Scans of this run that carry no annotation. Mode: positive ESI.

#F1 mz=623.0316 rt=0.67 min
- (623.0317 100)
- (559.0168 4)
- (558.0157 29)
- (541.0078 11)
- (540.0041 88)
- (478.9867 4)
- (477.9863 34)
- (475.9899 20)
- (457.9784 7)
- (455.9829 19)
- (415.9669 12)
- (413.9719 14)
- (395.9592 4)
- (393.9638 20)
- (373.9569 4)
- (353.9482 4)
- (351.9521 8)
- (333.9407 4)
- (331.9447 13)
- (329.9498 4)
- (311.9373 4)
- (291.9273 4)
- (290.9158 4)
- (289.9322 6)
- (287.9355 4)
- (269.9245 4)

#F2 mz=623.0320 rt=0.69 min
- (623.0317 100)
- (558.0151 30)
- (541.0070 10)
- (540.0042 87)
- (478.9839 4)
- (477.9854 37)
- (475.9904 21)
- (457.9788 6)
- (455.9828 18)
- (415.9673 11)
- (413.9715 12)
- (393.9637 20)
- (353.9473 4)
- (351.9524 7)
- (333.9399 4)
- (331.9445 10)
- (289.9318 5)
- (269.9247 4)

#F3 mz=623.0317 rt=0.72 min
- (623.0318 100)
- (558.0155 28)
- (541.0068 10)
- (540.0042 88)
- (477.9854 34)
- (475.9900 20)
- (457.9789 6)
- (455.9829 18)
- (415.9672 12)
- (413.9716 14)
- (393.9639 20)
- (373.9574 4)
- (353.9468 4)
- (351.9523 7)
- (331.9450 10)
- (329.9482 4)
- (289.9313 7)
- (287.9363 4)
- (269.9245 4)

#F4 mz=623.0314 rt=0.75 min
- (623.0318 100)
- (558.0157 29)
- (541.0068 9)
- (540.0043 89)
- (478.9851 4)
- (477.9859 35)
- (475.9909 20)
- (457.9796 5)
- (455.9836 18)
- (415.9676 12)
- (413.9712 13)
- (395.9601 4)
- (393.9643 21)
- (373.9573 4)
- (353.9470 4)
- (351.9514 8)
- (333.9397 5)
- (331.9438 11)
- (291.9276 4)
- (290.9160 3)
- (289.9320 6)
- (287.9367 4)
- (269.9240 4)

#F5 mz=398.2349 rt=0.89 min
- (398.2346 100)
- (393.9612 2)
- (375.9519 2)
- (373.9613 3)
- (355.9436 2)
- (351.9586 2)
- (350.9401 2)
- (336.9826 2)
- (331.9447 2)
- (316.9790 2)
- (311.9384 2)
- (309.9400 3)
- (295.9682 2)
- (247.9174 3)
- (191.9576 2)
- (167.9810 3)
- (151.9577 3)
- (148.9879 1)
- (133.9458 15)
- (131.9482 3)
- (130.9786 3)
- (116.9337 2)
- (115.9322 21)
- (113.9372 4)
- (72.9053 2)

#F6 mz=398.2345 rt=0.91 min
- (398.2353 100)
- (393.9625 3)
- (373.9588 4)
- (331.9452 3)
- (329.9470 2)
- (311.9324 5)
- (309.9341 2)
- (290.9206 2)
- (287.9362 2)
- (277.9554 2)
- (271.9189 3)
- (248.9682 2)
- (247.9193 2)
- (208.9494 2)
- (204.9601 2)
- (191.9352 2)
- (151.9609 2)
- (148.9911 3)
- (134.9443 2)
- (133.9439 26)
- (125.9675 3)
- (115.9321 34)
- (113.9359 4)

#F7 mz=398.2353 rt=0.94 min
- (398.2351 100)
- (393.9561 10)
- (353.9465 12)
- (332.9395 6)
- (331.9425 9)
- (329.9501 7)
- (313.9374 7)
- (311.9361 7)
- (311.1776 6)
- (289.9378 8)
- (271.9204 6)
- (254.9133 13)
- (247.9149 12)
- (245.9189 7)
- (204.9574 8)
- (175.9587 6)
- (133.9454 47)
- (130.9750 6)
- (116.9325 9)
- (115.9326 87)
- (113.9377 12)

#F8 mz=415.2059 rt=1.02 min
- (135.0562 14)
- (120.0627 7)
- (119.0588 100)
- (107.0570 14)
- (91.0229 4)

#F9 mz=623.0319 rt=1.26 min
- (623.0317 100)
- (558.0161 30)
- (541.0059 11)
- (540.0042 89)
- (478.9861 3)
- (477.9856 35)
- (475.9897 20)
- (457.9806 5)
- (455.9833 19)
- (415.9663 12)
- (413.9711 14)
- (395.9606 4)
- (393.9640 21)
- (373.9568 4)
- (353.9469 5)
- (352.9378 3)
- (351.9523 8)
- (331.9444 10)
- (329.9485 4)
- (291.9271 4)
- (290.9157 4)
- (289.9325 6)
- (269.9244 4)

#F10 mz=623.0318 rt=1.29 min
- (623.0314 100)
- (559.0186 3)
- (558.0150 29)
- (541.0070 11)
- (540.0040 88)
- (478.9843 4)
- (477.9854 35)
- (475.9904 20)
- (457.9791 6)
- (455.9827 17)
- (415.9673 12)
- (413.9716 13)
- (395.9606 4)
- (393.9641 20)
- (373.9569 4)
- (353.9467 4)
- (351.9518 8)
- (333.9396 4)
- (331.9449 10)
- (329.9491 4)
- (291.9268 4)
- (289.9312 6)
- (269.9234 4)

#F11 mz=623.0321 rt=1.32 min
- (623.0325 100)
- (558.0162 29)
- (541.0068 10)
- (540.0045 89)
- (477.9854 35)
- (475.9901 20)
- (457.9786 5)
- (455.9829 18)
- (415.9668 12)
- (413.9712 13)
- (395.9594 4)
- (393.9649 20)
- (373.9568 4)
- (353.9457 4)
- (351.9518 8)
- (333.9406 4)
- (331.9448 11)
- (289.9314 6)

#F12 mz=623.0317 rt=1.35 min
- (623.0316 100)
- (558.0151 28)
- (541.0073 10)
- (540.0041 88)
- (478.9875 4)
- (477.9852 35)
- (475.9897 21)
- (457.9787 6)
- (455.9832 16)
- (415.9668 13)
- (413.9712 14)
- (395.9597 4)
- (393.9638 21)
- (373.9571 4)
- (353.9480 4)
- (351.9518 7)
- (331.9445 11)
- (329.9488 4)
- (291.9264 4)
- (290.9151 4)
- (289.9321 6)
- (287.9351 4)

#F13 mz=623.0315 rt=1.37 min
- (623.0315 100)
- (558.0151 27)
- (541.0069 8)
- (540.0038 84)
- (478.9869 4)
- (477.9858 33)
- (475.9903 17)
- (457.9776 5)
- (455.9823 16)
- (415.9659 11)
- (413.9716 11)
- (395.9592 4)
- (393.9640 19)
- (351.9514 7)
- (331.9438 10)
- (291.9266 4)
- (289.9315 6)
- (287.9366 3)

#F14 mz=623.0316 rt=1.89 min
- (623.0313 100)
- (558.0151 28)
- (541.0062 10)
- (540.0041 82)
- (478.9823 4)
- (477.9855 32)
- (475.9893 20)
- (457.9796 6)
- (455.9824 18)
- (415.9677 11)
- (413.9714 13)
- (395.9594 4)
- (393.9638 20)
- (353.9473 4)
- (351.9519 8)
- (333.9402 4)
- (331.9438 10)
- (289.9319 6)
- (287.9350 3)
- (269.9235 4)

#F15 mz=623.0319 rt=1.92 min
- (623.0314 100)
- (558.0163 27)
- (541.0064 10)
- (540.0042 89)
- (478.9828 4)
- (477.9858 33)
- (475.9905 18)
- (457.9798 6)
- (455.9834 19)
- (415.9662 12)
- (413.9712 12)
- (395.9598 4)
- (393.9640 20)
- (373.9576 4)
- (353.9471 4)
- (351.9512 8)
- (333.9415 4)
- (331.9446 11)
- (291.9278 4)
- (290.9156 4)
- (289.9310 7)
- (269.9246 4)

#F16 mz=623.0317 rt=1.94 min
- (623.0319 100)
- (559.0195 4)
- (558.0157 29)
- (541.0076 10)
- (540.0045 94)
- (478.9844 4)
- (477.9857 35)
- (475.9906 20)
- (457.9798 6)
- (455.9832 18)
- (415.9665 13)
- (413.9712 14)
- (395.9602 4)
- (393.9640 23)
- (373.9564 5)
- (353.9468 5)
- (351.9525 9)
- (333.9403 4)
- (331.9443 13)
- (329.9479 4)
- (291.9276 4)
- (290.9166 4)
- (289.9326 7)
- (269.9244 5)
- (125.9664 4)

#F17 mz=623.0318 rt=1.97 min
- (623.0322 100)
- (558.0154 27)
- (541.0070 11)
- (540.0048 85)
- (477.9858 35)
- (475.9899 19)
- (457.9794 5)
- (455.9832 17)
- (415.9668 11)
- (413.9712 12)
- (395.9603 4)
- (393.9647 20)
- (373.9557 4)
- (353.9477 4)
- (351.9520 7)
- (331.9447 11)
- (291.9280 3)
- (289.9315 6)
- (287.9353 4)

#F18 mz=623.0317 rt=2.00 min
- (623.0316 100)
- (558.0148 29)
- (541.0059 10)
- (540.0040 89)
- (478.9827 4)
- (477.9852 37)
- (475.9897 21)
- (457.9788 6)
- (455.9833 18)
- (415.9671 12)
- (413.9712 13)
- (393.9637 22)
- (373.9559 4)
- (353.9478 5)
- (351.9510 9)
- (333.9416 4)
- (331.9448 10)
- (291.9266 3)
- (290.9163 4)
- (289.9315 6)
- (287.9357 3)
- (269.9237 4)

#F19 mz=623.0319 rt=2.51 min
- (623.0314 100)
- (558.0150 29)
- (541.0070 10)
- (540.0040 86)
- (478.9836 4)
- (477.9854 34)
- (475.9899 19)
- (457.9785 6)
- (455.9828 17)
- (415.9665 11)
- (413.9710 13)
- (395.9603 4)
- (393.9638 21)
- (351.9519 9)
- (333.9405 4)
- (331.9445 11)
- (291.9277 4)
- (290.9156 4)
- (289.9320 6)
- (269.9250 4)
- (125.9657 4)

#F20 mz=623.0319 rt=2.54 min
- (623.0317 100)
- (558.0151 27)
- (541.0075 10)
- (540.0040 83)
- (478.9854 4)
- (477.9857 28)
- (475.9905 18)
- (457.9788 5)
- (455.9831 16)
- (415.9674 11)
- (413.9722 11)
- (393.9643 18)
- (373.9565 4)
- (353.9469 4)
- (351.9518 7)
- (333.9397 4)
- (331.9448 9)
- (329.9474 4)
- (289.9323 6)
- (269.9236 4)

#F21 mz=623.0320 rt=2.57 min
- (623.0320 100)
- (559.0184 4)
- (558.0146 29)
- (541.0066 11)
- (540.0045 91)
- (477.9861 34)
- (475.9894 20)
- (457.9786 5)
- (455.9837 19)
- (415.9663 13)
- (413.9709 14)
- (393.9641 21)
- (373.9557 4)
- (353.9469 4)
- (351.9514 8)
- (333.9413 4)
- (331.9443 12)
- (329.9483 4)
- (291.9261 4)
- (290.9156 4)
- (289.9312 6)
- (287.9362 4)
- (269.9244 4)

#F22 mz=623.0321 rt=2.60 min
- (623.0317 100)
- (558.0149 28)
- (541.0066 10)
- (540.0042 87)
- (478.9832 4)
- (477.9852 35)
- (475.9900 19)
- (457.9790 6)
- (455.9823 19)
- (415.9665 13)
- (413.9703 13)
- (393.9636 19)
- (373.9569 4)
- (353.9469 4)
- (351.9514 8)
- (333.9388 4)
- (331.9449 10)
- (291.9265 4)
- (289.9318 6)
- (287.9354 4)
- (269.9229 4)

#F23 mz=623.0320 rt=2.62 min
- (623.0314 100)
- (558.0150 30)
- (541.0070 11)
- (540.0043 89)
- (478.9835 4)
- (477.9852 36)
- (475.9907 20)
- (457.9789 6)
- (455.9836 20)
- (415.9669 11)
- (413.9718 12)
- (395.9594 4)
- (393.9644 22)
- (353.9474 5)
- (351.9516 8)
- (331.9449 12)
- (329.9481 4)
- (291.9276 4)
- (290.9160 4)
- (289.9326 6)
- (287.9359 4)
- (269.9242 4)
- (125.9660 4)

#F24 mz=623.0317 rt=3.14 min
- (623.0319 100)
- (559.0194 4)
- (558.0157 27)
- (541.0067 10)
- (540.0045 83)
- (478.9822 4)
- (477.9856 33)
- (475.9902 20)
- (457.9789 6)
- (455.9830 18)
- (415.9665 12)
- (413.9716 12)
- (393.9641 19)
- (353.9476 4)
- (351.9512 7)
- (333.9407 4)
- (331.9446 10)
- (329.9495 4)
- (291.9285 4)
- (289.9316 6)
- (269.9239 4)

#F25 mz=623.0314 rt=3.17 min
- (623.0316 100)
- (559.0176 4)
- (558.0156 30)
- (541.0065 11)
- (540.0043 90)
- (478.9867 4)
- (477.9856 34)
- (475.9901 22)
- (457.9786 6)
- (455.9828 18)
- (415.9668 13)
- (413.9710 13)
- (395.9585 4)
- (393.9640 20)
- (373.9572 4)
- (353.9480 4)
- (351.9511 8)
- (331.9447 11)
- (329.9481 4)
- (290.9169 4)
- (289.9315 7)
- (287.9348 5)
- (269.9246 4)
- (125.9656 4)

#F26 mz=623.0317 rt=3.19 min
- (623.0319 100)
- (558.0157 30)
- (541.0085 10)
- (540.0045 87)
- (478.9858 4)
- (477.9857 35)
- (475.9904 22)
- (457.9782 7)
- (455.9830 19)
- (415.9676 12)
- (413.9711 13)
- (393.9644 22)
- (373.9556 4)
- (353.9482 5)
- (351.9518 8)
- (333.9397 4)
- (331.9444 11)
- (329.9478 4)
- (290.9171 4)
- (289.9319 6)
- (287.9364 4)
- (269.9244 4)

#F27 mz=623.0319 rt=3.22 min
- (623.0317 100)
- (558.0152 31)
- (541.0068 10)
- (540.0044 88)
- (478.9843 4)
- (477.9859 33)
- (475.9900 20)
- (457.9796 5)
- (455.9831 17)
- (415.9676 14)
- (413.9718 12)
- (393.9644 21)
- (373.9579 4)
- (353.9487 4)
- (351.9520 8)
- (333.9393 3)
- (331.9445 10)
- (329.9481 4)
- (291.9280 4)
- (290.9160 3)
- (289.9314 6)
- (269.9238 4)

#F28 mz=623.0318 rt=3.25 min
- (623.0314 100)
- (559.0194 4)
- (558.0142 29)
- (541.0062 11)
- (540.0044 88)
- (478.9859 4)
- (477.9864 35)
- (475.9908 20)
- (457.9812 6)
- (455.9828 17)
- (415.9669 12)
- (413.9721 12)
- (395.9590 4)
- (393.9643 20)
- (373.9575 4)
- (353.9469 4)
- (351.9523 7)
- (333.9398 4)
- (331.9452 11)
- (329.9498 4)
- (291.9268 4)
- (289.9323 6)
- (269.9250 4)

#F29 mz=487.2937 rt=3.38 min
- (432.2275 4)
- (431.2271 17)
- (393.1835 6)
- (376.1707 24)
- (375.1647 100)
- (320.1011 22)
- (319.1009 80)
- (263.0360 40)

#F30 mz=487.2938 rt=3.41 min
- (431.2286 11)
- (376.1684 25)
- (375.1642 100)
- (320.1039 15)
- (319.0990 74)
- (264.0358 4)
- (263.0347 40)

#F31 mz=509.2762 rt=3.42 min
- (509.2771 100)
- (507.3241 2)
- (454.2179 2)
- (453.2113 11)
- (397.1472 2)

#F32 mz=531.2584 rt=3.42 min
- (531.2587 100)
- (431.2317 3)
- (375.1660 12)
- (319.0983 4)
- (263.0330 5)

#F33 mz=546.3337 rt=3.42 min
- (509.2756 11)
- (487.2951 9)
- (432.2336 9)
- (431.2287 22)
- (393.1750 3)
- (376.1695 17)
- (375.1639 100)
- (319.1011 25)
- (263.0358 8)

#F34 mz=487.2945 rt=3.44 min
- (431.2284 11)
- (377.1703 4)
- (376.1678 27)
- (375.1649 100)
- (320.1015 18)
- (319.0993 73)
- (264.0360 6)
- (263.0332 42)

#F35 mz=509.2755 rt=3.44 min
- (509.2766 100)
- (507.3337 1)
- (454.2148 4)
- (453.2124 11)

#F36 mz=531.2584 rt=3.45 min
- (531.2595 100)
- (487.2906 5)
- (431.2257 6)
- (376.1650 5)
- (375.1650 15)
- (319.1014 4)

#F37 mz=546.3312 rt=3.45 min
- (509.2805 13)
- (488.2941 5)
- (487.2930 6)
- (432.2305 8)
- (431.2293 33)
- (393.1708 4)
- (377.1657 4)
- (376.1693 23)
- (375.1647 100)
- (319.1002 30)

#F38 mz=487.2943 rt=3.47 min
- (431.2299 10)
- (377.1723 5)
- (376.1679 24)
- (375.1645 100)
- (337.1110 5)
- (320.1032 16)
- (319.0993 86)
- (264.0356 10)
- (263.0342 45)

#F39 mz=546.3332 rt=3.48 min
- (509.2770 13)
- (487.2951 4)
- (432.2307 10)
- (431.2296 23)
- (393.1736 6)
- (376.1696 25)
- (375.1648 100)
- (320.0977 5)
- (319.1000 25)
- (263.0370 6)

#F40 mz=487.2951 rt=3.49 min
- (431.2267 10)
- (377.1716 7)
- (376.1682 26)
- (375.1641 100)
- (337.1107 5)
- (321.1055 3)
- (320.1034 6)
- (319.0989 69)
- (264.0373 7)
- (263.0331 42)

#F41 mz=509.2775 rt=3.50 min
- (509.2754 100)
- (453.2133 13)

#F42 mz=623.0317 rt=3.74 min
- (623.0317 100)
- (559.0155 4)
- (558.0150 29)
- (541.0063 10)
- (540.0040 88)
- (478.9832 4)
- (477.9854 35)
- (475.9895 20)
- (457.9791 6)
- (455.9836 18)
- (415.9667 12)
- (413.9702 15)
- (395.9608 4)
- (393.9643 21)
- (373.9576 4)
- (353.9477 5)
- (351.9511 8)
- (333.9402 5)
- (331.9443 11)
- (291.9275 4)
- (290.9164 4)
- (289.9308 6)
- (287.9347 4)
- (269.9244 4)

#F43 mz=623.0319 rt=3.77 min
- (623.0323 100)
- (558.0151 26)
- (541.0062 10)
- (540.0045 82)
- (477.9858 32)
- (475.9902 17)
- (457.9792 5)
- (455.9834 16)
- (415.9671 11)
- (413.9712 12)
- (393.9636 17)
- (373.9575 4)
- (353.9473 4)
- (351.9518 7)
- (331.9449 9)
- (291.9264 4)
- (290.9154 4)
- (289.9323 6)

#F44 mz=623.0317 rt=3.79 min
- (623.0314 100)
- (558.0154 28)
- (541.0059 10)
- (540.0042 83)
- (478.9861 4)
- (477.9850 32)
- (475.9890 18)
- (457.9798 5)
- (455.9828 18)
- (415.9660 11)
- (413.9707 13)
- (395.9605 4)
- (393.9642 19)
- (373.9575 4)
- (353.9486 4)
- (351.9515 7)
- (333.9402 4)
- (331.9448 11)
- (329.9488 4)
- (291.9272 3)
- (290.9159 4)
- (289.9308 6)
- (269.9249 4)

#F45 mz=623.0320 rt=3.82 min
- (623.0322 100)
- (558.0157 27)
- (541.0075 10)
- (540.0043 80)
- (477.9862 30)
- (475.9899 17)
- (457.9804 6)
- (455.9840 15)
- (415.9659 10)
- (413.9716 11)
- (393.9636 17)
- (353.9488 4)
- (351.9514 7)
- (331.9449 9)
- (289.9313 6)
- (269.9247 4)

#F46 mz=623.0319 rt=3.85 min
- (623.0318 100)
- (559.0171 4)
- (558.0150 30)
- (541.0071 10)
- (540.0042 88)
- (478.9823 4)
- (477.9857 33)
- (475.9901 22)
- (457.9793 5)
- (455.9833 17)
- (415.9667 12)
- (413.9714 14)
- (395.9614 4)
- (393.9644 20)
- (373.9564 4)
- (353.9476 5)
- (351.9530 7)
- (333.9410 4)
- (331.9441 11)
- (329.9490 4)
- (291.9287 4)
- (290.9148 4)
- (289.9316 6)
- (287.9356 4)
- (269.9232 4)

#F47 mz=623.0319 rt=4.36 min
- (623.0322 100)
- (558.0155 28)
- (541.0074 11)
- (540.0043 89)
- (477.9853 34)
- (475.9900 20)
- (457.9788 6)
- (455.9819 17)
- (415.9670 13)
- (413.9711 13)
- (393.9637 17)
- (373.9565 4)
- (353.9471 4)
- (351.9511 7)
- (333.9409 4)
- (331.9447 10)
- (289.9323 5)
- (287.9353 3)
- (269.9249 4)

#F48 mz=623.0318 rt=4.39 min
- (623.0324 100)
- (558.0159 29)
- (541.0087 11)
- (540.0046 88)
- (477.9857 34)
- (475.9898 20)
- (457.9789 6)
- (455.9833 18)
- (415.9671 12)
- (413.9717 13)
- (395.9605 4)
- (393.9644 20)
- (373.9563 4)
- (353.9475 4)
- (351.9520 8)
- (331.9445 10)
- (329.9492 4)
- (289.9314 6)
- (287.9352 4)
- (269.9243 4)

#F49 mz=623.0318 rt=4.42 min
- (623.0317 100)
- (558.0151 30)
- (541.0075 11)
- (540.0043 88)
- (477.9860 36)
- (475.9903 21)
- (457.9794 6)
- (455.9831 18)
- (415.9668 13)
- (413.9712 13)
- (395.9609 4)
- (393.9639 22)
- (373.9570 4)
- (353.9471 5)
- (351.9519 8)
- (333.9394 4)
- (331.9446 11)
- (291.9282 4)
- (290.9159 4)
- (289.9312 6)
- (287.9364 4)

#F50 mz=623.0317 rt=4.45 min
- (623.0317 100)
- (558.0152 28)
- (541.0062 9)
- (540.0038 86)
- (478.9838 4)
- (477.9853 32)
- (475.9897 19)
- (457.9788 5)
- (455.9832 16)
- (415.9669 12)
- (413.9720 12)
- (393.9643 19)
- (373.9576 4)
- (353.9467 5)
- (351.9514 7)
- (331.9437 11)
- (289.9325 6)
- (287.9362 4)
- (269.9243 4)

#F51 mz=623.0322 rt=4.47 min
- (623.0317 100)
- (559.0184 4)
- (558.0151 31)
- (541.0070 9)
- (540.0043 85)
- (478.9837 4)
- (477.9864 34)
- (475.9905 20)
- (457.9789 6)
- (455.9825 19)
- (415.9670 12)
- (413.9707 13)
- (393.9637 19)
- (373.9583 4)
- (353.9465 4)
- (351.9518 9)
- (331.9446 11)
- (291.9287 5)
- (290.9142 4)
- (289.9314 7)
- (269.9241 4)
- (125.9655 4)

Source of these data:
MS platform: impact HD
Study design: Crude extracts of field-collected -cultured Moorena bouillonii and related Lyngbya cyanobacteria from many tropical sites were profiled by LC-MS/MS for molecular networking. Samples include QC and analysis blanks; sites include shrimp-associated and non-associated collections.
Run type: pooled QC
Dataset: Moorena bouillonii extracts
MassIVE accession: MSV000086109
